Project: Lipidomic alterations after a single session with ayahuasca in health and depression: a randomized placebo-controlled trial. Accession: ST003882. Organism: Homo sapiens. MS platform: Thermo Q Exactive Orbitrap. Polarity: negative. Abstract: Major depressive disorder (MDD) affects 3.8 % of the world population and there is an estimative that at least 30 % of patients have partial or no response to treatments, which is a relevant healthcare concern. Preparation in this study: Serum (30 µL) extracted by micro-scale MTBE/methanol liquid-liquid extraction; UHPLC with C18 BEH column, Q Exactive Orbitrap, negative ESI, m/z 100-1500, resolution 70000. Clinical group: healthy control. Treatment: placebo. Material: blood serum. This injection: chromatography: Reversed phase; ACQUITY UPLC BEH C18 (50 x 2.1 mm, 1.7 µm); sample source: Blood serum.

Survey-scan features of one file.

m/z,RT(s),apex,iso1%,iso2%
141.0257,225,1.1e5,-,-
201.0353,225,8.9e4,-,-
221.8001,225,7.7e4,-,-
334.8966,226,3.0e5,-,-
307.9931,226,2.5e5,-,-
146.9598,226,1.4e5,-,-
140.9721,226,1.1e5,-,-
229.0445,226,8.2e4,-,-
194.9817,226,7.4e4,-,-
141.0112,227,2.5e5,-,-
216.9165,227,1.4e5,-,-
125.9000,227,1.2e5,-,-
111.0200,227,7.4e4,-,-
172.1060,227,6.7e4,-,-
544.2998,227,6.6e4,-,-
385.9705,228,1.7e5,-,-
136.9359,228,7.2e4,-,-
165.0193,228,7.0e4,-,-
243.1601,228,6.9e4,-,-
146.9600,228,1.1e5,-,-
468.8366,228,8.1e4,-,-
286.9508,228,7.2e4,-,-
529.8519,228,6.8e4,-,-
217.0872,229,1.3e5,-,-
364.9281,229,1.2e5,-,-
215.1652,229,7.3e4,-,-
113.0245,229,7.2e4,-,-
512.8383,230,8.8e4,-,-
494.8278,230,8.7e4,-,-
300.9120,230,7.4e4,-,-
141.0113,231,2.3e5,-,-
444.8636,232,1.1e5,-,-
547.8629,232,9.6e4,-,-
206.9804,232,7.1e4,-,-
149.0607,232,6.9e4,-,-
376.9437,233,7.2e4,-,-
129.0193,233,9.3e4,-,-
418.9129,233,7.8e4,-,-
229.1079,233,7.1e4,-,-
125.9001,234,1.5e5,-,-
216.9886,234,1.4e5,-,-
451.8751,234,1.3e5,-,-
217.0898,234,1.3e5,-,-
393.2677,234,8.0e4,-,-
431.2282,234,6.9e4,-,-
433.9550,235,1.4e5,-,-
389.1816,235,7.2e4,-,-
521.2374,235,6.9e4,-,-
231.0873,236,6.9e4,-,-
413.2221,236,3.8e5,27,-
442.8666,236,1.8e5,-,-
274.8794,236,8.1e4,-,-
125.0431,236,7.9e4,-,-
375.1663,236,7.6e4,-,-
472.9167,236,6.7e4,-,-
323.2203,236,6.6e4,-,-
495.2251,237,1.2e5,-,-
397.2445,237,1.2e5,-,-
419.2393,237,9.8e4,-,-
429.1981,237,9.7e4,-,-
376.8913,237,8.2e4,-,-
229.1443,237,7.2e4,-,-
217.0180,238,1.3e5,-,-
118.0411,238,9.6e4,-,-
329.1606,238,9.3e4,-,-
305.2486,238,8.9e4,-,-
169.0170,238,7.5e4,-,-
331.1763,238,7.0e4,-,-
253.1445,238,6.6e4,-,-
249.1497,238,6.6e4,-,-
256.9581,239,9.6e4,-,-
172.1061,239,6.6e4,-,-
130.9922,239,1.6e5,-,-
223.7983,239,8.9e4,-,-
491.2461,239,7.3e4,-,-
221.8003,239,7.2e4,-,-
343.1761,239,7.0e4,-,-
287.9115,240,3.3e5,-,-
216.9884,241,1.1e5,-,-
216.9181,242,1.4e5,-,-
279.0391,242,6.9e4,-,-
435.8610,243,9.6e4,-,-
141.0225,244,2.6e5,-,-
412.9504,244,8.0e4,-,-
540.3215,244,6.9e4,-,-
149.0607,244,6.6e4,-,-
352.8569,245,7.5e4,-,-
424.8560,245,1.2e5,-,-
165.0408,246,7.7e4,-,-
299.1499,247,9.3e4,-,-
572.8048,247,8.5e4,-,-
213.1135,247,7.4e4,-,-
301.1292,247,6.7e4,-,-
301.0776,247,7.3e4,-,-
161.0455,247,6.9e4,-,-
300.9122,248,9.4e4,-,-
345.1554,248,7.3e4,-,-
352.9486,249,9.0e4,-,-
127.9965,249,7.9e4,-,-
194.9280,250,9.6e4,-,-
194.9400,250,7.5e4,-,-
283.1916,250,7.1e4,-,-
452.8735,250,6.7e4,-,-
406.9361,250,1.1e5,-,-
116.0798,250,8.6e4,-,-
141.0627,251,9.6e4,-,-
251.1481,251,7.3e4,-,-
225.1134,251,7.2e4,-,-
283.1553,251,6.8e4,-,-
141.0112,252,2.5e5,-,-
146.9599,252,1.5e5,-,-
376.9437,252,8.0e4,-,-
141.0246,253,1.1e5,-,-
187.1340,253,9.4e4,-,-
125.9002,254,1.0e5,-,-
114.9363,254,6.9e4,-,-
225.1495,254,6.8e4,-,-
217.0139,255,2.6e5,-,-
300.2628,255,6.7e4,-,-
283.1915,256,6.5e4,-,-
146.9607,256,1.2e5,-,-
140.9720,257,1.4e5,-,-
219.9991,257,8.6e4,-,-
129.0194,257,7.7e4,-,-
336.8937,258,1.4e5,-,-
141.0614,258,1.2e5,-,-
149.0095,258,6.6e4,-,-
183.0047,259,8.2e4,-,-
550.8394,259,6.6e4,-,-
358.9516,260,7.4e4,-,-
227.0922,261,7.7e4,-,-
188.9719,261,8.2e4,-,-
189.0074,261,7.4e4,-,-
371.1702,261,6.7e4,-,-
331.2643,262,2.8e5,24,-
452.0724,262,8.2e4,-,-
249.1497,262,7.5e4,-,-
206.9803,262,6.8e4,-,-
257.1031,262,6.6e4,-,-
387.2026,262,6.6e4,-,-
319.0339,262,6.6e4,-,-
146.9602,263,1.2e5,-,-
142.9098,263,8.6e4,-,-
123.0564,263,7.8e4,-,-
490.2501,263,7.5e4,-,-
125.9001,264,1.2e5,-,-
259.1188,264,6.7e4,-,-
305.1608,264,6.6e4,-,-
439.2376,264,4.1e5,-,-
445.2552,264,1.2e5,-,-
419.2833,264,8.9e4,-,-
157.9941,264,7.9e4,-,-
141.0112,265,2.5e5,-,-
452.2783,265,1.4e5,-,-
455.2140,265,8.9e4,-,-
211.9313,265,7.7e4,-,-
341.2698,265,7.3e4,-,-
285.1344,265,7.1e4,-,-
268.9014,266,2.6e5,-,-
169.0170,266,7.2e4,-,-
451.8752,266,7.0e4,-,-
423.2602,267,9.2e4,-,-
687.5423,267,8.9e4,-,-
257.2396,267,8.7e4,-,-
274.9621,267,6.7e4,-,-
278.0006,267,3.1e5,-,-
332.8838,267,1.1e5,-,-
221.8002,267,8.3e4,-,-
471.2817,267,8.3e4,-,-
343.1760,268,6.6e4,-,-
225.1134,270,6.9e4,-,-
334.9928,270,6.7e4,-,-
141.0108,270,2.4e5,-,-
146.9599,270,1.4e5,-,-
494.8280,270,7.0e4,-,-
161.0455,271,7.1e4,-,-
396.1461,271,6.5e4,-,-
171.0663,272,7.8e4,-,-
149.0094,272,6.8e4,-,-
298.2468,272,8.5e4,-,-
153.0921,272,7.3e4,-,-
213.1135,272,6.8e4,-,-
141.0226,273,2.3e5,-,-
285.2073,273,7.4e4,-,-
316.9249,274,7.0e4,-,-
194.9281,274,6.6e4,-,-
122.0248,274,6.5e4,-,-
301.1656,275,8.1e4,-,-
286.9509,275,7.7e4,-,-
139.0231,275,7.6e4,-,-
223.7983,275,6.9e4,-,-
300.0807,277,1.1e5,-,-
217.0901,278,1.0e5,-,-
139.0766,278,8.0e4,-,-
345.1555,278,6.9e4,-,-
371.1706,278,6.6e4,-,-
216.9889,278,1.2e5,-,-
478.2938,279,1.0e5,-,-
176.9810,280,8.5e4,-,-
389.0764,280,8.5e4,-,-
361.1869,280,7.5e4,-,-
457.9982,281,7.7e4,-,-
257.1032,281,7.6e4,-,-
147.0134,281,7.3e4,-,-
146.9605,281,1.5e5,-,-
217.0875,281,1.3e5,-,-
375.2753,281,1.0e5,-,-
113.0609,281,8.4e4,-,-
478.9336,281,7.0e4,-,-
564.3441,282,1.4e5,-,-
431.2286,282,1.0e5,-,-
358.9481,282,9.0e4,-,-
157.0356,282,7.3e4,-,-
127.0764,282,7.1e4,-,-
389.1821,282,6.7e4,-,-
141.0112,283,2.4e5,-,-
140.9734,283,1.2e5,-,-
229.1443,283,9.5e4,-,-
451.8753,283,7.9e4,-,-
390.2948,283,6.9e4,-,-
218.9633,284,7.3e4,-,-
294.1793,284,6.7e4,-,-
141.0628,284,1.1e5,-,-
224.0233,284,9.1e4,-,-
171.0663,284,7.7e4,-,-
183.0047,284,6.6e4,-,-
116.0798,287,8.3e4,-,-
415.2338,287,8.3e4,-,-
231.0873,287,7.2e4,-,-
341.1963,287,7.1e4,-,-
307.2643,288,3.2e5,-,-
602.3463,288,1.2e5,-,-
216.9155,288,8.5e4,-,-
347.8785,288,8.1e4,-,-
259.1554,288,7.6e4,-,-
240.9454,288,7.0e4,-,-
147.9702,288,6.8e4,-,-
229.0448,289,7.1e4,-,-
146.9600,289,1.5e5,-,-
256.9581,289,7.9e4,-,-
299.2226,289,7.4e4,-,-
165.0193,289,6.9e4,-,-
246.9942,290,1.0e5,-,-
151.0763,290,7.6e4,-,-
359.2078,290,7.4e4,-,-
146.9611,291,1.2e5,-,-
526.3150,291,1.0e5,-,-
314.8730,291,8.0e4,-,-
141.0223,292,2.5e5,-,-
217.0138,292,2.5e5,-,-
225.1134,292,8.2e4,-,-
435.8610,292,7.3e4,-,-
463.0124,293,2.2e5,-,-
147.9630,293,1.6e5,-,-
301.0776,293,8.8e4,-,-
376.8914,293,7.8e4,-,-
255.1240,293,7.5e4,-,-
391.3159,293,7.1e4,-,-
496.3129,293,6.5e4,-,-
197.1184,293,6.5e4,-,-
626.3462,294,1.6e5,-,-
171.0201,294,1.2e5,-,-
403.1972,294,9.6e4,-,-
139.0231,294,7.2e4,-,-
141.0265,294,6.9e4,-,-
257.1031,294,6.6e4,-,-
369.3012,295,6.8e4,-,-
285.2073,295,7.6e4,-,-
300.2627,295,7.0e4,-,-
141.0221,296,2.3e5,-,-
146.9708,296,1.3e5,-,-
217.0901,296,1.1e5,-,-
117.0557,296,7.9e4,-,-
230.0281,296,7.7e4,-,-
173.0455,296,7.4e4,-,-
217.1081,296,7.0e4,-,-
141.0116,297,2.5e5,-,-
375.1661,297,8.3e4,-,-
217.0134,298,2.4e5,-,-
141.0625,298,1.2e5,-,-
315.1810,298,7.7e4,-,-
331.1764,299,7.5e4,-,-
216.9158,300,9.8e4,-,-
188.9717,300,7.5e4,-,-
184.0980,300,6.8e4,-,-
149.0607,301,1.1e5,-,-
415.1976,301,7.9e4,-,-
453.2894,301,7.3e4,-,-
301.1655,301,6.8e4,-,-
842.5903,301,6.6e4,-,-
492.9620,301,6.5e4,-,-
413.2211,302,8.0e4,-,-
418.9676,302,7.2e4,-,-
206.9804,302,6.6e4,-,-
217.0130,303,2.6e5,-,-
283.1915,303,7.4e4,-,-
179.0714,303,7.1e4,-,-
303.1450,303,6.6e4,-,-
197.9631,303,2.0e5,-,-
229.0447,303,7.8e4,-,-
298.2469,303,7.3e4,-,-
218.9633,303,7.2e4,-,-
428.9145,303,6.5e4,79,-
369.3011,304,7.9e4,-,-
624.2359,304,7.2e4,-,-
141.0111,305,2.7e5,-,-
146.9599,305,1.5e5,-,-
387.2026,305,8.5e4,-,-
216.9182,306,1.4e5,-,-
216.9879,306,1.2e5,-,-
169.0170,306,9.1e4,-,-
255.1239,306,7.3e4,-,-
140.9722,306,1.5e5,-,-
465.3418,306,1.2e5,-,-
375.2935,306,8.3e4,-,-
176.9810,306,7.3e4,-,-
146.9184,306,7.3e4,-,-
459.2602,306,6.5e4,-,-
552.3306,307,2.5e5,34,-
359.1712,307,1.1e5,-,-
183.0047,307,8.8e4,-,-
222.9766,307,8.2e4,-,-
197.1183,307,7.2e4,-,-
240.9455,307,6.8e4,-,-
578.3464,308,3.4e5,34,-
271.1189,308,9.4e4,-,-
188.9719,308,7.7e4,-,-
139.0071,308,6.6e4,-,-
352.9487,309,8.3e4,-,-
356.9771,309,7.6e4,-,-
172.1060,309,7.4e4,-,-
684.3495,309,7.0e4,-,-
412.9501,310,1.0e5,-,-
361.1869,310,8.1e4,-,-
410.1623,311,7.8e4,-,-
842.5899,311,7.3e4,-,-
116.9286,312,7.9e4,-,-
327.2540,312,6.8e4,-,-
173.0455,312,6.8e4,-,-
316.9250,312,6.8e4,-,-
319.0337,312,6.7e4,-,-
209.0044,312,1.1e5,-,-
203.0926,312,6.8e4,-,-
367.2435,313,1.4e5,-,-
375.2752,313,1.4e5,-,-
681.2967,313,1.2e5,-,-
698.2866,313,9.4e4,-,-
365.2463,314,3.8e5,-,-
671.2673,314,1.2e5,-,-
465.2796,314,9.2e4,-,-
149.0094,314,7.1e4,-,-
295.2642,315,9.9e4,-,-
457.9984,315,8.9e4,-,-
597.2176,315,6.6e4,-,-
111.0200,315,7.4e4,-,-
445.2434,315,7.3e4,-,-
406.9362,315,7.0e4,-,-
303.1453,315,6.9e4,-,-
245.1032,316,6.6e4,-,-
217.0138,317,3.0e5,-,-
141.0227,317,2.9e5,-,-
157.0356,317,8.8e4,-,-
131.0614,317,8.4e4,-,-
257.1031,317,8.1e4,-,-
213.0156,317,7.1e4,-,-
217.0171,318,1.3e5,-,-
251.1482,318,9.8e4,-,-
372.8656,318,8.7e4,-,-
123.0564,318,7.9e4,-,-
141.0111,318,2.8e5,-,-
141.0609,318,1.3e5,-,-
141.0244,318,1.2e5,-,-
118.0411,318,7.0e4,-,-
249.1497,319,8.3e4,-,-
139.0230,319,7.0e4,-,-
227.0925,320,6.9e4,-,-
280.2364,321,1.1e5,-,-
171.0663,321,1.0e5,-,-
142.9098,321,8.2e4,-,-
435.8611,321,7.6e4,-,-
624.2362,323,7.6e4,-,-
387.2024,323,7.6e4,-,-
332.8840,323,7.5e4,-,-
300.2627,323,7.4e4,-,-
490.8731,323,6.7e4,-,-
253.1444,323,6.7e4,-,-
550.8400,323,6.6e4,-,-
217.0901,324,1.2e5,-,-
127.9965,324,7.0e4,-,-
301.1294,324,6.9e4,-,-
115.9208,325,3.5e5,-,-
248.0798,325,1.2e5,-,-
371.1708,325,1.1e5,-,-
126.9872,325,9.9e4,-,-
344.9989,325,9.6e4,-,-
521.2773,325,9.5e4,-,-
333.1560,325,8.2e4,-,-
512.8385,325,7.9e4,-,-
213.1135,325,7.7e4,-,-
226.1451,325,6.5e4,-,-
